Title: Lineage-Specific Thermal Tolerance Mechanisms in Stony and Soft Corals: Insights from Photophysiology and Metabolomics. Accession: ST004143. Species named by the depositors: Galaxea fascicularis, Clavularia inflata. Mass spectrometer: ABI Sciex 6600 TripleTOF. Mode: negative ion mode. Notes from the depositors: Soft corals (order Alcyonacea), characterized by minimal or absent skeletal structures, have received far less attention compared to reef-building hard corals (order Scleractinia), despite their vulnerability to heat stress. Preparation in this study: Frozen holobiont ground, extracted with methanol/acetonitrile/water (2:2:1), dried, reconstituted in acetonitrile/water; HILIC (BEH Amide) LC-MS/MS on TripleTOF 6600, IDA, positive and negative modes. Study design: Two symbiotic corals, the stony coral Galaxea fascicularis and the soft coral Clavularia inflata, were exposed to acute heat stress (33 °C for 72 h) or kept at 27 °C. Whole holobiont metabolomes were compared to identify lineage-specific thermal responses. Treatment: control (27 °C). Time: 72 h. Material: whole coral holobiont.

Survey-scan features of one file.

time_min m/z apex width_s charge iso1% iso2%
0.08 93.009 6.6e6 3 - - -
0.17 93.009 7.8e6 6 - - -
0.18 122.000 6.6e6 9 - - -
0.20 82.030 2.9e6 7 - - -
0.23 122.036 1.8e6 9 - - -
0.24 109.004 5.7e6 11 - - -
0.25 93.009 9.5e6 5 1 6 -
0.25 99.020 8.0e6 7 - - -
0.29 93.009 9.1e6 7 1 6 -
0.29 109.004 5.6e6 7 - - -
0.29 79.030 4.7e6 9 - - -
0.29 114.010 1.4e6 5 - - -
0.29 140.025 7.6e5 5 - - -
0.30 100.999 6.9e6 5 - - -
0.31 117.929 3.4e6 16 - - -
0.32 456.072 1.3e7 3 - - -
0.32 455.073 6.3e6 3 - - -
0.32 746.839 4.2e6 3 - - -
0.33 116.923 1.3e7 3 - - -
0.33 765.191 1.3e7 3 1 39 63
0.33 284.066 1.2e7 2 - - -
0.33 413.396 1.2e7 3 - - -
0.33 459.046 9.4e6 3 2 39 -
0.33 458.047 8.7e6 3 2 50 -
0.33 349.905 8.6e6 3 - - -
0.33 348.907 7.7e6 3 - - -
0.33 763.194 7.6e6 3 1 42 -
0.33 350.904 6.2e6 3 - - -
0.33 748.836 5.9e6 3 - - -
0.33 460.044 5.3e6 3 - - -
0.33 480.037 5.0e6 3 2 51 -
0.33 458.069 4.8e6 3 - - -
0.33 417.390 4.2e6 3 - - -
0.33 334.344 4.1e6 3 - - -
0.33 117.021 4.0e6 11 - - -
0.33 457.048 3.6e6 3 - - -
0.33 769.187 3.3e6 3 - - -
0.33 82.030 3.2e6 5 - - -
0.33 482.035 2.8e6 3 - - -
0.33 479.038 2.8e6 3 - - -
0.33 584.885 2.6e6 3 - - -
0.33 363.921 2.6e6 3 - - -
0.33 345.942 2.0e6 3 - - -
0.33 508.018 1.8e6 3 - - -
0.33 346.978 1.5e6 3 - - -
0.34 86.000 2.2e6 2 - - -
0.35 279.062 1.4e7 3 - - -
0.35 905.321 1.1e7 3 - - -
0.35 494.142 1.0e7 3 - - -
0.35 466.136 9.5e6 3 - - -
0.35 504.163 9.2e6 2 - - -
0.35 482.973 7.2e6 3 - - -
0.35 335.089 7.0e6 3 - - -
0.35 402.131 6.1e6 3 - - -
0.35 485.169 2.8e6 3 - - -
0.35 426.093 2.2e6 3 - - -
0.36 563.200 1.2e7 2 - - -
0.36 320.078 1.0e7 3 - - -
0.36 343.105 9.1e6 3 - - -
0.36 202.014 8.6e6 3 - - -
0.36 508.157 8.4e6 3 - - -
0.36 348.084 7.4e6 4 - - -
0.36 472.136 7.0e6 3 - - -
0.36 248.973 6.9e6 3 - - -
0.36 506.142 6.4e6 3 - - -
0.36 376.115 6.0e6 5 - - -
0.36 224.033 5.2e6 3 - - -
0.36 234.041 4.7e6 3 - - -
0.36 225.088 4.6e6 3 - - -
0.36 230.057 4.4e6 3 - - -
0.36 399.229 3.8e6 3 - - -
0.36 377.099 3.8e6 3 - - -
0.36 444.142 3.4e6 3 - - -
0.36 359.088 2.8e6 3 - - -
0.36 90.023 2.7e6 3 - - -
0.38 203.046 1.4e7 2 - - -
0.38 237.088 1.3e7 3 - - -
0.38 155.035 1.3e7 5 - - -
0.38 373.104 1.2e7 3 - - -
0.38 464.168 1.1e7 2 - - -
0.38 238.072 1.1e7 3 - - -
0.38 240.088 1.1e7 3 - - -
0.38 730.259 1.0e7 3 - - -
0.38 691.248 9.5e6 3 - - -
0.38 390.131 9.1e6 4 - - -
0.38 370.115 8.4e6 3 - - -
0.38 187.025 7.3e6 2 - - -
0.38 481.093 7.0e6 3 - - -
0.38 424.136 6.6e6 3 - - -
0.38 296.089 6.1e6 2 - - -
0.38 173.046 5.2e6 3 - - -
0.38 222.041 5.0e6 3 - - -
0.38 500.143 4.8e6 4 - - -
0.38 516.163 4.7e6 4 - - -
0.38 382.116 4.7e6 4 - - -
0.38 141.020 3.7e6 5 - - -
0.38 526.168 3.4e6 3 - - -
0.38 113.024 3.1e6 3 - - -
0.38 749.252 2.1e6 3 - - -
0.39 291.099 1.4e7 3 - - -
0.39 409.126 1.4e7 2 - - -
0.39 142.051 1.3e7 3 - - -
0.39 334.105 1.3e7 4 - - -
0.39 218.057 1.2e7 4 - - -
0.39 545.190 9.1e6 3 - - -
0.39 348.120 8.6e6 3 - - -
0.39 314.213 7.3e6 3 - - -
0.39 677.232 7.3e6 4 - - -
0.39 316.094 6.5e6 3 - - -
0.39 520.158 6.4e6 4 - - -
0.39 532.158 5.5e6 3 - - -
0.39 446.121 4.6e6 3 - - -
0.39 305.078 3.5e6 3 - - -
0.39 119.025 2.8e6 4 - - -
0.40 644.222 1.5e7 3 - - -
0.40 465.305 1.3e7 2 - - -
0.40 481.147 1.2e7 3 - - -
0.40 245.057 1.2e7 3 - - -
0.40 448.137 1.1e7 3 - - -
0.40 566.200 1.1e7 4 - - -
0.40 292.172 1.1e7 2 - - -
0.40 467.131 9.6e6 5 - - -
0.40 204.067 9.0e6 3 - - -
0.40 428.120 7.9e6 2 - - -
0.40 137.012 7.9e6 2 - - -
0.40 638.221 7.3e6 2 - - -
0.40 351.120 6.6e6 3 - - -
0.40 407.110 6.0e6 3 - - -
0.40 492.163 5.9e6 5 - - -
0.40 624.205 5.5e6 3 - - -
0.40 284.965 5.1e6 2 - - -
0.40 168.030 5.1e6 5 - - -
0.40 288.062 3.8e6 5 - - -
0.40 490.147 3.4e6 5 - - -
0.40 559.169 3.1e6 4 - - -
0.40 544.255 2.6e6 5 - - -
0.40 79.957 1.5e6 7 - - -
0.41 440.120 1.4e7 3 - - -
0.41 353.200 1.2e7 2 - - -
0.41 115.030 1.2e7 3 - - -
0.41 552.184 1.1e7 3 - - -
0.41 309.073 1.0e7 4 - - -
0.41 256.109 8.9e6 3 - - -
0.41 173.036 8.0e6 4 - - -
0.41 254.094 6.6e6 4 - - -
0.41 187.051 6.0e6 6 - - -
0.41 330.110 5.6e6 4 - - -
0.41 229.098 5.5e6 3 - - -
0.41 261.052 5.3e6 3 - - -
0.41 288.197 3.9e6 3 - - -
0.41 246.077 3.1e6 6 - - -
0.41 272.068 3.0e6 3 - - -
0.42 120.003 1.4e7 3 - - -
0.42 605.210 9.9e6 5 - - -
0.42 367.115 7.2e6 7 - - -
0.42 230.997 5.4e6 5 - - -
0.42 134.025 5.1e6 5 - - -
0.42 159.981 4.7e6 3 - - -
0.42 143.025 3.9e6 3 - - -
0.43 216.981 1.3e7 4 - - -
0.43 249.052 1.3e7 8 - - -
0.43 240.051 1.2e7 3 - - -
0.43 120.014 1.2e7 5 - - -
0.43 578.199 1.1e7 3 - - -
0.43 308.126 1.0e7 5 - - -
0.43 108.009 9.3e6 5 - - -
0.43 198.077 9.1e6 3 - - -
0.43 591.195 9.0e6 5 - - -
0.43 84.009 8.8e6 3 - - -
0.43 122.013 8.4e6 5 - - -
0.43 252.088 8.3e6 6 - - -
0.43 248.093 7.6e6 3 - - -
0.43 82.006 7.5e6 4 - - -
0.43 90.035 5.9e6 5 - - -
0.43 475.346 5.0e6 3 - - -
0.43 229.062 4.6e6 5 - - -
0.43 167.048 3.8e6 4 - - -
0.43 244.109 2.6e6 3 - - -
0.44 261.088 1.2e7 5 - - -
0.44 120.004 1.2e7 5 - - -
0.44 282.186 1.1e7 3 - - -
0.44 393.094 8.2e6 5 - - -
0.44 250.125 6.5e6 3 - - -
0.44 106.030 5.1e6 9 - - -
0.44 647.184 4.3e6 3 - - -
0.44 265.119 4.0e6 3 - - -
0.45 183.012 1.5e7 3 - - -
0.45 120.015 1.0e7 5 - - -
0.45 131.025 1.0e7 3 - - -
0.45 403.195 9.6e6 3 1 42 -
0.45 105.046 9.5e6 3 - - -
0.45 441.152 9.1e6 7 - - -
0.45 416.183 8.7e6 3 - - -
0.45 110.001 8.3e6 7 - - -
0.45 507.316 6.5e6 4 - - -
0.45 80.014 5.9e6 10 - - -
0.45 258.098 3.5e6 4 - - -
0.46 199.061 1.1e7 3 - - -
0.46 303.099 9.8e6 5 - - -
0.46 423.014 9.4e6 6 1 24 -
